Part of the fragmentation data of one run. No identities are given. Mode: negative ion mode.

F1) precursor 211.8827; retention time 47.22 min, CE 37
- TALL (> 20 %): 126.9050
- MEDIUM (5–20 %): 83.0827, 211.8835
- SHORT (≤ 5 %): 148.1113

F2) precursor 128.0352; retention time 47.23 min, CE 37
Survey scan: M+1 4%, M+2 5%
- TALL (> 20 %): 128.0353
- MEDIUM (5–20 %): 60.4989, 70.2948, 72.4903, 96.9127

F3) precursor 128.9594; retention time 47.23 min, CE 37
- TALL (> 20 %): 56.3091, 80.5794

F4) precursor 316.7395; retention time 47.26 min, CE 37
- TALL (> 20 %): 126.9048, 316.7394
- MEDIUM (5–20 %): 112.9858
- SHORT (≤ 5 %): 55.9621

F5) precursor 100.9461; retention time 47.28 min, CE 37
- TALL (> 20 %): 100.9463
- MEDIUM (5–20 %): 51.0846, 53.4079, 67.2194, 92.7383

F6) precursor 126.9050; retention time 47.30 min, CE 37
- TALL (> 20 %): 126.9052

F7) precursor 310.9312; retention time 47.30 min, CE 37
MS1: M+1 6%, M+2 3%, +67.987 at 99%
- TALL (> 20 %): 146.9613, 174.9559
- MEDIUM (5–20 %): 62.0728, 91.0569, 100.1116, 113.1225, 243.7597

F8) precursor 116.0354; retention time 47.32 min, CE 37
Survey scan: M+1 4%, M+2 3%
- TALL (> 20 %): 75.9428, 80.0956, 89.0146, 89.0621

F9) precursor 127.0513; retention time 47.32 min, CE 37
- TALL (> 20 %): 126.9051
- SHORT (≤ 5 %): 127.0493

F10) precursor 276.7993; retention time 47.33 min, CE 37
- TALL (> 20 %): 126.9051, 276.7996
- SHORT (≤ 5 %): 51.1970, 58.4877, 67.8187, 70.2139, 72.2215, 137.7810, 245.6362, 256.1457

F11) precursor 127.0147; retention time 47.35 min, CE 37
- TALL (> 20 %): 126.9051

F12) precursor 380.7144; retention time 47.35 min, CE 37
- TALL (> 20 %): 126.9051
- MEDIUM (5–20 %): 380.7148
- SHORT (≤ 5 %): 73.6097, 77.1247, 105.0653, 105.1516, 134.3417, 141.7033, 254.5249

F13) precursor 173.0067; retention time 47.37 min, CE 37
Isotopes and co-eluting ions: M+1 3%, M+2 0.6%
- TALL (> 20 %): 75.0088, 154.9475
- SHORT (≤ 5 %): 64.0886, 86.0114

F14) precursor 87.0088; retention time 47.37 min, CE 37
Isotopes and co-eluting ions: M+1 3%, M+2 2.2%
- TALL (> 20 %): 51.3344, 59.7936, 62.0409, 72.0628, 87.0087

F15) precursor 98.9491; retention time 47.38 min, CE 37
- TALL (> 20 %): 98.9491
- SHORT (≤ 5 %): 51.3452, 53.9524, 56.1327, 77.3876, 82.9542, 86.5459, 96.2759

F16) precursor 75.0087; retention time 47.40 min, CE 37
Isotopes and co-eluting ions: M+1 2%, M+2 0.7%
- TALL (> 20 %): 75.0088
- MEDIUM (5–20 %): 72.9932

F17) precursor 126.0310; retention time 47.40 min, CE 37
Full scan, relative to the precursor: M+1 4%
- TALL (> 20 %): 51.2420, 55.4018, 56.4795, 63.3600, 67.9483, 83.2136, 95.4097, 126.0309

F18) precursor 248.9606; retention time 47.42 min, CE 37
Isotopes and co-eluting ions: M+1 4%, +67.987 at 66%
- TALL (> 20 %): 112.9859
- MEDIUM (5–20 %): 53.7815, 59.3810, 111.2630, 152.4002, 154.8273, 160.4687, 172.7427

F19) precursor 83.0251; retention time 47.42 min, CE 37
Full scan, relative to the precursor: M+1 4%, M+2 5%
- TALL (> 20 %): 83.0252
- MEDIUM (5–20 %): 60.5229, 81.0306

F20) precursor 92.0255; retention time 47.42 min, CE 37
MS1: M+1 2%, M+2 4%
- TALL (> 20 %): 65.0145, 92.0256
- MEDIUM (5–20 %): 52.2425, 53.5635, 80.6816, 80.8372

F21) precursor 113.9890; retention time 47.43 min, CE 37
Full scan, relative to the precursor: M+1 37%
- TALL (> 20 %): 72.6037, 89.9630, 100.5565

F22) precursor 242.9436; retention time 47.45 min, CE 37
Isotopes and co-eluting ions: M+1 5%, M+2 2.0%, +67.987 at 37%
- TALL (> 20 %): 146.9616, 174.9563
- MEDIUM (5–20 %): 68.9161, 118.9664

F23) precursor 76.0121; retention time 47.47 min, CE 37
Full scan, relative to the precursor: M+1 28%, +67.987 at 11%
- TALL (> 20 %): 51.1675, 72.9109, 76.0122
- MEDIUM (5–20 %): 51.8476, 53.1049

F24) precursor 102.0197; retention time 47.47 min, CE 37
- TALL (> 20 %): 63.0541

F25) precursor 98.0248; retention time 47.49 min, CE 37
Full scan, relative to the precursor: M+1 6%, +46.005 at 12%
- TALL (> 20 %): 63.9812, 79.1364

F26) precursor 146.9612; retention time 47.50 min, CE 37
- TALL (> 20 %): 53.5435, 66.4374, 72.7229

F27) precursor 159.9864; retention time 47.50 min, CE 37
- TALL (> 20 %): 61.9882
- MEDIUM (5–20 %): 54.0176, 61.9303, 125.8686

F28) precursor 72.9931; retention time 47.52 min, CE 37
- TALL (> 20 %): 54.7328

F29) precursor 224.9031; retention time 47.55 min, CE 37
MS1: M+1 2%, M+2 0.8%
- TALL (> 20 %): 126.9052
- SHORT (≤ 5 %): 224.9037

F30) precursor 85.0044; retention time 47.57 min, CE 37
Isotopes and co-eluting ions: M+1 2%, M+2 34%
- TALL (> 20 %): 85.0043
- MEDIUM (5–20 %): 76.0155
- SHORT (≤ 5 %): 55.6580

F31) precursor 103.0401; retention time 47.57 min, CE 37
- TALL (> 20 %): 72.7437, 88.6420, 96.4481

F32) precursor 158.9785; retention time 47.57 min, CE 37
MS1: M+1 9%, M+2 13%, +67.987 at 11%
- TALL (> 20 %): 102.9888, 130.9840
- MEDIUM (5–20 %): 61.0141, 64.0492, 65.9903, 110.1164

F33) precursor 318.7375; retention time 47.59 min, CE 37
- TALL (> 20 %): 126.9050, 318.7379
- MEDIUM (5–20 %): 100.9424, 148.1138

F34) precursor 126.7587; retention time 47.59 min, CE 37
- TALL (> 20 %): 126.9051

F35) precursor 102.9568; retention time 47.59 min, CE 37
- TALL (> 20 %): 54.5883, 56.5519, 72.8607, 74.6231, 81.1520, 91.6073

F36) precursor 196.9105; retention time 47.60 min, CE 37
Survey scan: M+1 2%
- TALL (> 20 %): 71.2117, 126.9051
- MEDIUM (5–20 %): 196.9099
- SHORT (≤ 5 %): 55.1518, 69.2022, 88.7371, 106.8203

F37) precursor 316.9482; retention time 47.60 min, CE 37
- TALL (> 20 %): 112.9857, 126.9054
- MEDIUM (5–20 %): 58.2728, 72.2884, 78.1471, 88.7143, 142.3569, 142.7535, 190.6449, 301.3802

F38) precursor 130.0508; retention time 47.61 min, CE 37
- TALL (> 20 %): 56.5028, 66.9931, 76.2147

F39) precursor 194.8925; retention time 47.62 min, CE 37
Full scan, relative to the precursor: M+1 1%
- TALL (> 20 %): 126.9051
- SHORT (≤ 5 %): 72.0800, 194.8924

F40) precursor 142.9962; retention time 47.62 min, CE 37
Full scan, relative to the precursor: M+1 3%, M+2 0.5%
- TALL (> 20 %): 75.0087
- MEDIUM (5–20 %): 72.5398
- SHORT (≤ 5 %): 91.1752, 105.9448

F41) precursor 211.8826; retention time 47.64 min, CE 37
- TALL (> 20 %): 126.9048
- MEDIUM (5–20 %): 60.6155, 61.9889, 71.2444, 71.2483, 109.8357
- SHORT (≤ 5 %): 61.5208, 93.3904, 139.6607, 187.6445

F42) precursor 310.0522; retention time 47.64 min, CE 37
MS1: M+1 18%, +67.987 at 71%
- TALL (> 20 %): 74.8395, 89.2245, 102.0559, 106.1072

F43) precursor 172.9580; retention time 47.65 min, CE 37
- TALL (> 20 %): 75.0088, 154.9475
- MEDIUM (5–20 %): 72.3076, 172.9578
- SHORT (≤ 5 %): 55.5768, 67.7004, 84.3266, 103.2336, 111.7483, 146.6115

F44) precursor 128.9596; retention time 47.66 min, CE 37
- TALL (> 20 %): 50.9312, 56.0448, 72.4910, 82.1320

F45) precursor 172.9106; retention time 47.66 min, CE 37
- TALL (> 20 %): 75.0088, 154.9474
- SHORT (≤ 5 %): 84.9264

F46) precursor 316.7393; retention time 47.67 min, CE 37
- TALL (> 20 %): 126.9050, 316.7394
- MEDIUM (5–20 %): 112.9856
- SHORT (≤ 5 %): 71.8849, 80.9623, 82.9817, 194.8808, 293.8083

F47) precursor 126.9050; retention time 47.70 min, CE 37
- TALL (> 20 %): 126.9050

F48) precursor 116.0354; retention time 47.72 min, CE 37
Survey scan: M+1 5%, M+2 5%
- TALL (> 20 %): 60.9828, 61.2447, 69.7352, 74.8405, 80.7713, 86.3858, 116.0346

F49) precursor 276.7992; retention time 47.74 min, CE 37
- TALL (> 20 %): 126.9050, 276.7994
- SHORT (≤ 5 %): 51.7990, 54.0301, 72.3429, 72.5788, 97.8517, 99.4877, 148.3589, 263.5915

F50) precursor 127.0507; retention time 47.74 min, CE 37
- TALL (> 20 %): 126.9050
- SHORT (≤ 5 %): 127.0484

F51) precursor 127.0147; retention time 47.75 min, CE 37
- TALL (> 20 %): 126.9051

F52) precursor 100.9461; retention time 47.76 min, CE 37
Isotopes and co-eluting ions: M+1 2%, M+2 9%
- TALL (> 20 %): 100.9461
- MEDIUM (5–20 %): 61.9054

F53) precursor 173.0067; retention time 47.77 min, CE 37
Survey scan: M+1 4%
- TALL (> 20 %): 75.0088, 154.9476
- MEDIUM (5–20 %): 70.9458
- SHORT (≤ 5 %): 69.9543

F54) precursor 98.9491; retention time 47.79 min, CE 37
- TALL (> 20 %): 98.9490
- SHORT (≤ 5 %): 59.6807, 64.2117, 73.4156, 82.9541, 87.3424

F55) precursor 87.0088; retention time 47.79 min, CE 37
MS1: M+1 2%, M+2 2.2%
- TALL (> 20 %): 50.5720, 51.2135, 53.8716, 58.7449, 70.5575, 72.0609, 72.0643, 74.8407, 87.0087

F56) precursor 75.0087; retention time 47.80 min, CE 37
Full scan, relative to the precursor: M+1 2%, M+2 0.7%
- TALL (> 20 %): 75.0088
- MEDIUM (5–20 %): 72.9932

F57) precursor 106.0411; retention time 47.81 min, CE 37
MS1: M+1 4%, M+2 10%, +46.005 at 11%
- TALL (> 20 %): 89.0752, 93.0925, 106.0413
- MEDIUM (5–20 %): 61.9446

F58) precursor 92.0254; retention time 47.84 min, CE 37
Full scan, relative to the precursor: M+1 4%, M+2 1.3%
- TALL (> 20 %): 65.0144, 92.0256
- MEDIUM (5–20 %): 57.0372

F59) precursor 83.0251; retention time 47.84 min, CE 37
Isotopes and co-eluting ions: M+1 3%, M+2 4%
- TALL (> 20 %): 83.0249
- MEDIUM (5–20 %): 61.1954, 67.3393, 71.1005, 76.2936

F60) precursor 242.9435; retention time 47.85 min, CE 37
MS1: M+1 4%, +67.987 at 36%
- TALL (> 20 %): 118.9664, 146.9613, 174.9563
- MEDIUM (5–20 %): 113.9151, 134.8360

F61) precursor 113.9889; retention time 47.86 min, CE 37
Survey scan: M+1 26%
- TALL (> 20 %): 53.6592, 56.5306, 58.4585, 61.8411, 65.4135, 90.3767, 91.9301, 95.1425

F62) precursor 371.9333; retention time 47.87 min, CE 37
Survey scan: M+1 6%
- TALL (> 20 %): 126.9051
- MEDIUM (5–20 %): 70.7486, 78.7629, 136.3366, 150.2452, 161.6008, 207.4226, 366.7775

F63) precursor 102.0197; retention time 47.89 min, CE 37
- TALL (> 20 %): 72.4959

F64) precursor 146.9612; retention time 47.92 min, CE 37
- TALL (> 20 %): 50.2662, 62.9087, 69.4593, 71.6172, 72.7243, 73.3364, 119.1358, 124.3055

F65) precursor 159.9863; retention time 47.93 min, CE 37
- TALL (> 20 %): 61.9883
- MEDIUM (5–20 %): 52.2407, 52.9078, 95.2656, 101.2258, 109.2818, 133.1594

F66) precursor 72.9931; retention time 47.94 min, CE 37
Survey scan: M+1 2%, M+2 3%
- TALL (> 20 %): 57.0483, 64.8468, 72.9931

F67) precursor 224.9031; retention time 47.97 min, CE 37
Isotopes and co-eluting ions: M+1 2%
- TALL (> 20 %): 126.9050
- SHORT (≤ 5 %): 224.9037

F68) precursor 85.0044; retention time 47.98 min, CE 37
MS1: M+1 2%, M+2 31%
- TALL (> 20 %): 85.0044
- MEDIUM (5–20 %): 51.5095, 53.4432, 60.4586, 64.7270, 68.3567

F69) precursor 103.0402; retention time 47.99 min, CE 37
- TALL (> 20 %): 59.0140, 65.8706, 72.7469, 82.1138, 82.7790

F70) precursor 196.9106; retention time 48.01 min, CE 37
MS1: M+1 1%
- TALL (> 20 %): 126.9052
- MEDIUM (5–20 %): 196.9101
- SHORT (≤ 5 %): 69.6216, 70.4673, 72.1456, 104.7723, 107.0496, 120.5279, 159.2556

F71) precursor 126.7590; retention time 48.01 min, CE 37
- TALL (> 20 %): 126.9052

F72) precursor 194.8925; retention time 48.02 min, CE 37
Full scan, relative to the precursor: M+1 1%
- TALL (> 20 %): 126.9051
- MEDIUM (5–20 %): 71.2114
- SHORT (≤ 5 %): 194.8925

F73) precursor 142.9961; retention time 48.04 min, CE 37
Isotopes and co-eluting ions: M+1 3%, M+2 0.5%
- TALL (> 20 %): 75.0088
- MEDIUM (5–20 %): 50.2664, 52.0996, 52.4815, 57.0464, 72.5406, 72.8706

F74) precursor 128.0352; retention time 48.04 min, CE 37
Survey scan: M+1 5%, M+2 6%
- TALL (> 20 %): 128.0355
- MEDIUM (5–20 %): 62.8800, 63.7571, 72.6369, 118.0686

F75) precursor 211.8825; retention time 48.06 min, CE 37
- TALL (> 20 %): 126.9052
- MEDIUM (5–20 %): 71.9706
- SHORT (≤ 5 %): 57.5308, 66.4352, 75.4573, 123.2877, 123.4097

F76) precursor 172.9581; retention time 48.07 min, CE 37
- TALL (> 20 %): 75.0087, 154.9474
- SHORT (≤ 5 %): 103.1075, 170.8362, 172.9583

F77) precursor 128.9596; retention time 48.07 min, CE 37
- TALL (> 20 %): 51.9715, 65.6758, 83.9931, 84.1040, 92.2630

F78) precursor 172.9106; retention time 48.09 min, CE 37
- TALL (> 20 %): 75.0088, 154.9474
- SHORT (≤ 5 %): 111.1295, 166.9194

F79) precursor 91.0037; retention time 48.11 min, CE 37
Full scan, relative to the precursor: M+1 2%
- TALL (> 20 %): 58.6155, 63.5316, 63.7875, 88.5506

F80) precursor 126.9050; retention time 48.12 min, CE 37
- TALL (> 20 %): 126.9050

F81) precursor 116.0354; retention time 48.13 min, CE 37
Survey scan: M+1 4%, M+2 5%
- TALL (> 20 %): 50.2928, 50.5401, 74.0250, 87.0037

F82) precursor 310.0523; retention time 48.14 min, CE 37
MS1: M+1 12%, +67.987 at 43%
- TALL (> 20 %): 102.0559, 123.8347, 158.1803, 170.0438, 238.1631

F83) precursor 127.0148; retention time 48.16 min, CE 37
- TALL (> 20 %): 126.9051

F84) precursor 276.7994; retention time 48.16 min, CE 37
- TALL (> 20 %): 126.9051, 276.7994
- SHORT (≤ 5 %): 58.0316, 61.1850, 61.4692, 71.7906, 72.3425, 84.3250, 109.6469

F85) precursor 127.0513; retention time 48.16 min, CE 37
- TALL (> 20 %): 126.9051
- SHORT (≤ 5 %): 127.0515

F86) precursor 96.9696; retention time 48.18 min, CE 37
- TALL (> 20 %): 78.9591
- MEDIUM (5–20 %): 63.9628, 72.9444

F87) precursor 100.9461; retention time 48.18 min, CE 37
- TALL (> 20 %): 100.9459
- MEDIUM (5–20 %): 50.0272, 56.9415, 63.9268

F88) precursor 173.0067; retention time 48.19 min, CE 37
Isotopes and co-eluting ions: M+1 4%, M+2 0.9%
- TALL (> 20 %): 75.0088, 154.9476
- SHORT (≤ 5 %): 73.0022, 76.9698, 127.1152

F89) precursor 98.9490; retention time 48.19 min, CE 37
- TALL (> 20 %): 98.9491
- MEDIUM (5–20 %): 70.9458
- SHORT (≤ 5 %): 66.5914, 76.1236, 82.9544, 83.7482

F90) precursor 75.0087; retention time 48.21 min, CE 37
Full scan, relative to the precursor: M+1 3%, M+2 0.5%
- TALL (> 20 %): 75.0088
- MEDIUM (5–20 %): 72.9932

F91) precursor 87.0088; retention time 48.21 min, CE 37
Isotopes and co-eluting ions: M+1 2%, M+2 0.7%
- TALL (> 20 %): 67.0942, 72.0641, 74.1953, 79.3247

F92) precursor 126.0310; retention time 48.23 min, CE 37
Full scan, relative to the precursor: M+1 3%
- TALL (> 20 %): 55.5148, 57.3832, 72.3574, 90.2974, 94.3406, 98.7013, 114.1234

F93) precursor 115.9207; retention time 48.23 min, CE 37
- TALL (> 20 %): 50.3166, 58.0068, 72.4541, 94.3425, 100.3048, 106.2388

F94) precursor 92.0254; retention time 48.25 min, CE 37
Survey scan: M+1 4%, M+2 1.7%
- TALL (> 20 %): 65.0145, 92.0254
- MEDIUM (5–20 %): 55.5479, 61.7389, 71.6352

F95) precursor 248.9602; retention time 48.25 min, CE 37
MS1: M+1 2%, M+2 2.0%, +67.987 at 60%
- TALL (> 20 %): 51.0933, 75.0087, 90.4397, 92.9402, 112.9855, 180.4621
- MEDIUM (5–20 %): 52.5924

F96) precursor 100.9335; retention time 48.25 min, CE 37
- TALL (> 20 %): 52.6557, 55.3982, 55.8443, 62.3644, 66.6051, 72.5282, 77.5742, 80.5895

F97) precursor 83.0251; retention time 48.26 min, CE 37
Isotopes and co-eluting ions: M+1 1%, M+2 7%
- TALL (> 20 %): 71.8442, 83.0251
- MEDIUM (5–20 %): 66.8391, 71.8405

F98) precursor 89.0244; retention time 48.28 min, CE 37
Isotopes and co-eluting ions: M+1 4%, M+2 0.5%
- TALL (> 20 %): 89.0246
- SHORT (≤ 5 %): 55.0513, 69.7416, 71.0136, 71.8189, 76.6347

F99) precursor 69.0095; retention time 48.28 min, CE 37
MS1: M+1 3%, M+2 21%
- TALL (> 20 %): 69.0094
- MEDIUM (5–20 %): 54.6843

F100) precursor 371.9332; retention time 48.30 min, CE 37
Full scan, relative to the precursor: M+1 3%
- TALL (> 20 %): 126.9052
- MEDIUM (5–20 %): 72.0071, 233.1604, 240.0139

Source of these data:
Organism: Mus musculus
Acquired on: Thermo Q Exactive Plus Orbitrap
Sample: genotype: GLS2 knockout; material: primary hepatocytes; time: 60 min after glutamine; treatment: 5 mM glutamine resupply after glutamine-free medium; chromatography: Other; HILICpak VT50 2D column (150 mm x 2.0 mm, 5 µm particle size, Shodex, Japan)
Title: GLS2KO vs WT mouse hepatocytes
